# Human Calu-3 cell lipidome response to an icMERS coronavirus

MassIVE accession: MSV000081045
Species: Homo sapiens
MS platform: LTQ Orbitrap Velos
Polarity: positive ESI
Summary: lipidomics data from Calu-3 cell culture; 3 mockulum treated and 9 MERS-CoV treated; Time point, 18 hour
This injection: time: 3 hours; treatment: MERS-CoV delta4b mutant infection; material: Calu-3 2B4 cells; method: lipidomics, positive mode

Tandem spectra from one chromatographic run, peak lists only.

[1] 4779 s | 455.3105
- big peaks (>33%): 395.213 397.283 437.355
- mid-size peaks (8-33%): 209.056 211.260 267.039 269.101 315.225 325.238 329.181 351.298 359.141 367.358 370.205 371.151 373.156 381.261 396.366 409.472 411.120 413.300 438.362 446.750
- small peaks (<8%): 185.103 193.120 249.169 251.203 281.273 295.243 309.262 341.136 369.201 375.122 383.286 419.297 420.314

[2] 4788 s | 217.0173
- big peaks (>33%): 155.056 157.044 173.099 199.161
- mid-size peaks (8-33%): 114.066 174.909 189.231
- small peaks (<8%): 94.988 97.049 109.041 111.032 118.980 120.977 129.065 129.970 147.118 158.034 159.140 161.180 170.792 171.910 175.977 180.182 181.105 188.187 189.947 200.106 202.256

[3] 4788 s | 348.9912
- big peaks (>33%): 104.992 109.101 123.081 184.985 186.974 288.984 331.239
- mid-size peaks (8-33%): 160.087 230.961 255.292 267.118 342.828

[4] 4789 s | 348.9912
- big peaks (>33%): 289.222 331.324
- mid-size peaks (8-33%): 179.209 195.129 251.001 261.294 267.031 273.106 275.294 290.164 291.173 292.292 303.296 313.359 321.316 330.406 332.342
- small peaks (<8%): 97.031 117.109 125.135 151.187 164.179 176.998 187.035 193.092 205.041 217.193 233.175 235.225 247.018 264.150 287.182 288.237 307.148 334.365 346.268

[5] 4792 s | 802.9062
- big peaks (>33%): 802.908
- mid-size peaks (8-33%): 184.073

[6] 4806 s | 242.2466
- big peaks (>33%): 181.965 182.989
- mid-size peaks (8-33%): 183.977 200.242 224.194
- small peaks (<8%): 126.097 128.127 139.182 140.944 142.120 161.064 168.051 169.037 179.212 180.164 184.998 197.153 198.107 201.172 207.234 207.956 213.223 226.012

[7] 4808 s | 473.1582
- big peaks (>33%): 195.036 237.083 417.219
- mid-size peaks (8-33%): 103.075 296.942 361.159
- small peaks (<8%): 98.110 104.992 116.968 128.035 175.996 208.229 227.041 234.048 305.105 317.129 317.159 355.835 383.211 399.200

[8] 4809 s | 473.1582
- big peaks (>33%): 237.040 417.248
- mid-size peaks (8-33%): 413.354 415.204 455.417 456.343
- small peaks (<8%): 163.142 195.068 213.012 253.175 287.020 315.288 327.228 329.208 341.275 343.308 367.096 373.340 385.321 387.214 388.173 389.146 391.141 395.363 399.359 401.392 411.400 412.691 414.353 416.238 418.160 429.399 431.225 437.048 437.762 454.458

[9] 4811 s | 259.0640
- big peaks (>33%): 156.943 199.008 217.138 241.169 242.199
- mid-size peaks (8-33%): 117.059 142.029 171.126 177.094 198.012 215.163 216.180 218.060 229.114
- small peaks (<8%): 105.016 109.029 126.080 131.090 141.129 149.062 162.912 166.087 169.118 170.094 178.138 185.119 187.169 201.205 203.046 211.196 213.234 223.007 224.227 230.101 231.107 232.017

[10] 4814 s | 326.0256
- big peaks (>33%): 224.979 266.986
- mid-size peaks (8-33%): 98.984 223.995 249.974 266.006 267.010 267.993
- small peaks (<8%): 133.086 141.995 153.070 163.034 174.993 183.023 197.078 233.035 245.151 285.001

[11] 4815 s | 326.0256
- big peaks (>33%): 266.984
- mid-size peaks (8-33%): 136.989 245.071 251.004 253.141 269.103 285.192 308.197 309.232
- small peaks (<8%): 123.027 133.040 138.991 153.107 164.992 167.009 168.150 175.020 177.062 183.082 195.126 197.073 199.192 211.126 213.083 238.228 239.193 243.150 255.199 263.280 266.068 268.040 281.299 283.201 284.202 291.305 310.282

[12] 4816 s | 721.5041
- big peaks (>33%): 184.054 661.565 702.742 703.796 704.700
- mid-size peaks (8-33%): 371.218 391.429 397.274 450.920 485.476 507.563 533.458 537.490 551.833 557.555 580.840 597.618 636.281 637.501 643.695 645.598 647.581 659.589 660.894 662.714 663.500 664.240 665.630 677.425 678.486 679.606 685.674 686.629 691.484 712.423
- small peaks (<8%): 563.560

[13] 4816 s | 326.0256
- big peaks (>33%): 224.979 266.006 266.989
- small peaks (<8%): 207.975 222.994 223.978 248.974 265.005

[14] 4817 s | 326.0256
- big peaks (>33%): 266.003 308.187
- mid-size peaks (8-33%): 265.204 267.002 307.247 309.286
- small peaks (<8%): 82.990 177.134 181.130 182.028 183.019 191.175 193.067 194.205 207.139 212.213 214.167 220.150 225.133 237.188 239.218 240.119 251.249 252.116 253.108 261.139 264.211 268.133 269.202 279.114 281.288 283.231 284.124 289.287 290.323 291.164

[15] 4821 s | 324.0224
- big peaks (>33%): 264.003 264.987
- mid-size peaks (8-33%): 222.977
- small peaks (<8%): 138.001 179.027 239.000 306.171

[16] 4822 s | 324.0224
- big peaks (>33%): 264.165 265.058 305.276 306.249 307.260
- mid-size peaks (8-33%): 179.115 180.072 235.264 239.049 261.235 263.195 266.047 282.201
- small peaks (<8%): 111.041 123.051 125.049 181.041 183.151 193.107 208.120 209.139 210.201 221.274 223.212 226.280 248.234 251.217 267.042 278.226 279.217 280.205 281.192 287.200 288.274 289.319 296.321

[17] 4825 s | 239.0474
- big peaks (>33%): 116.968 117.971 138.000 196.040
- mid-size peaks (8-33%): 138.984 162.000 179.027 180.995 182.154 195.036 197.041
- small peaks (<8%): 95.085 98.096 118.974 120.974 124.112 125.096 134.979 135.981 138.128 139.112 139.968 152.890 152.989 156.011 163.968 164.144 179.154 180.011 181.084 193.132 196.169 221.129 221.165 221.202 222.186

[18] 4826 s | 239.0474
- big peaks (>33%): 178.985 196.056 197.007 221.189
- mid-size peaks (8-33%): 182.130 195.035 222.196
- small peaks (<8%): 111.105 123.149 124.086 127.037 133.016 138.160 141.132 151.093 153.129 161.980 166.139 169.146 175.180 177.204 178.123 180.106 181.097 183.166 193.243 197.852 203.186 211.230 220.220

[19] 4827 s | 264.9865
- big peaks (>33%): 222.977 264.987
- mid-size peaks (8-33%): 223.978 247.242
- small peaks (<8%): 95.085 97.101 109.101 111.080 111.117 121.101 123.117 135.117 137.133 149.132 151.148 163.149 165.163 177.164 207.003 221.993 241.987 247.972 251.983

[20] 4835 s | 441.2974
- big peaks (>33%): 381.272 423.360
- mid-size peaks (8-33%): 184.993 251.118 259.046 269.155 309.246 311.237 315.170 323.334 353.221 357.214 359.090 367.242 382.203 383.232 384.376 397.228 399.068 424.349
- small peaks (<8%): 239.134 253.070 267.219 283.199 293.220 301.189 325.200 327.274 337.227 351.195 360.179 385.169 395.356 398.001 405.397 432.730

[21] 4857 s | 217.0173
- big peaks (>33%): 157.074 173.096 199.181
- mid-size peaks (8-33%): 59.038 155.105 157.970 175.149
- small peaks (<8%): 94.969 106.122 111.007 119.054 129.054 131.167 133.001 135.030 161.126 176.063 181.112 182.102 189.225 200.256

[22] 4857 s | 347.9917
- big peaks (>33%): 95.085 101.928 104.992 121.101 123.081 123.117 149.064 161.135 184.987 192.160 208.012 264.312 288.983 291.154 330.221 331.240 333.803

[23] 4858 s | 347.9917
- big peaks (>33%): 331.281
- mid-size peaks (8-33%): 179.024 195.120 233.223 235.148 261.253 267.081 277.208 289.258 291.249 307.226 313.276 332.270 340.303
- small peaks (<8%): 95.086 153.097 167.064 209.122 215.100 247.236 251.189 273.172 274.185 275.045 278.183 279.290 290.228 292.208 293.299 303.279 305.223 306.382 308.232 310.990 330.103 340.908

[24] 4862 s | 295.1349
- big peaks (>33%): 237.123 277.196
- mid-size peaks (8-33%): 123.071 179.089 235.149 249.168 259.328 278.221
- small peaks (<8%): 118.985 121.075 137.021 138.874 149.110 165.127 171.121 177.974 181.121 191.126 207.198 209.256 211.176 217.275 220.071 221.129 222.858 225.224 236.192 239.174 240.226 251.307 252.119 253.168 263.192 264.218 267.246 276.316

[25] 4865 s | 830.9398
- big peaks (>33%): 830.941
- mid-size peaks (8-33%): 184.073

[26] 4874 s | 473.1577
- big peaks (>33%): 195.036 237.083 417.219
- mid-size peaks (8-33%): 296.942 361.157
- small peaks (<8%): 93.008 98.057 103.074 116.968 120.097 171.196 228.150 255.121 305.685 314.053 354.894 430.922

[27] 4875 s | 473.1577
- big peaks (>33%): 237.033 417.229
- mid-size peaks (8-33%): 413.287 415.256 454.443 455.336
- small peaks (<8%): 195.055 209.106 253.196 269.135 287.974 291.088 315.113 318.342 325.193 327.317 343.203 361.230 366.988 371.164 385.115 387.285 388.086 389.099 391.110 393.187 399.221 401.247 411.312 412.399 427.378 428.953 430.452 437.263 456.347 465.092

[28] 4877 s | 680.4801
- big peaks (>33%): 662.525 663.565
- mid-size peaks (8-33%): 513.794 568.420 595.216 619.862 620.560 621.516 622.410 623.279 624.559 636.433 644.449 645.464
- small peaks (<8%): 309.248 357.265 393.195 463.997 469.406 479.501 486.758 523.269 538.828 556.367 561.583 575.307 585.344 596.170 603.637 604.736 606.538 608.458 609.237 635.465 641.150 648.803

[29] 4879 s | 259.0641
- big peaks (>33%): 199.182 216.959 241.245 242.172
- mid-size peaks (8-33%): 125.103 156.915 185.000 201.184 203.184 213.251 215.188 240.240
- small peaks (<8%): 71.025 104.967 120.991 131.165 133.105 140.082 142.938 145.089 161.195 162.088 163.113 164.187 167.137 171.097 173.988 177.109 183.118 196.188 197.175 198.238 205.182 214.253 225.223 230.097

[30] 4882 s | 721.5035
- big peaks (>33%): 184.068 661.509 662.802 663.554 703.648 704.551
- mid-size peaks (8-33%): 409.369 419.430 464.496 533.483 534.725 551.245 575.444 577.622 580.594 597.668 605.354 606.890 612.212 618.667 621.564 631.685 632.615 633.638 635.804 636.752 639.211 645.539 646.637 647.646 660.008 664.234 677.680 679.271 680.399 702.626
